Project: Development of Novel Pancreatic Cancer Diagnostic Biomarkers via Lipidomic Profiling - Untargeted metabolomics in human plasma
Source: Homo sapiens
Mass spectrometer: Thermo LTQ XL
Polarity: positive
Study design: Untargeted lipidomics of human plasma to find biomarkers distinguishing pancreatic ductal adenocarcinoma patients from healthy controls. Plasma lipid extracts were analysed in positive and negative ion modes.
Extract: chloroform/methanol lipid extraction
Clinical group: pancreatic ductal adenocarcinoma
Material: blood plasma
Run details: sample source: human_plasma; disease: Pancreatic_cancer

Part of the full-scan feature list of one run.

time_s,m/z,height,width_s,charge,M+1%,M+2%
2,83.046,6.9e5,4,-,-,-
44,121.122,4.4e7,11,-,-,-
60,121.122,6.3e7,19,-,-,-
61,260.192,7.2e5,12,-,-,-
65,279.218,4.1e6,5,-,-,-
65,196.117,3.0e6,4,-,-,-
65,258.213,2.0e7,5,2,37,-
65,203.052,9.1e6,10,-,-,-
66,515.419,3.5e6,3,-,-,-
66,217.104,3.4e6,11,-,-,-
66,118.086,3.3e6,14,-,-,-
66,116.070,2.1e6,10,-,-,-
67,83.046,1.3e7,12,-,-,-
67,301.140,1.2e7,17,1,16,-
69,281.171,3.1e6,16,-,-,-
69,140.068,1.4e6,3,-,-,-
71,219.026,3.5e6,10,-,-,-
72,90.976,4.6e6,11,-,-,-
72,317.114,4.1e6,13,-,-,-
72,158.963,3.3e6,11,-,-,-
72,226.951,2.8e6,8,-,-,-
72,106.950,1.9e6,9,-,-,-
72,242.925,1.9e6,6,-,-,-
77,132.101,7.3e6,15,-,-,-
77,157.083,3.9e6,15,-,-,-
77,166.086,3.3e6,10,-,-,-
83,145.017,1.2e6,7,-,-,-
85,205.075,1.5e6,6,-,-,-
88,207.158,4.3e6,4,-,-,-
88,229.140,4.2e6,5,-,-,-
88,259.179,3.3e6,3,-,-,-
88,163.132,2.9e6,5,-,-,-
88,149.023,1.4e6,13,-,-,-
88,259.110,2.6e6,4,-,-,-
90,359.203,2.2e6,4,-,-,-
90,391.229,1.9e6,4,-,-,-
96,281.092,1.5e6,4,-,-,-
96,121.122,4.6e7,39,1,7,-
96,103.111,2.1e7,151,1,7,-
96,61.064,1.4e7,146,-,-,-
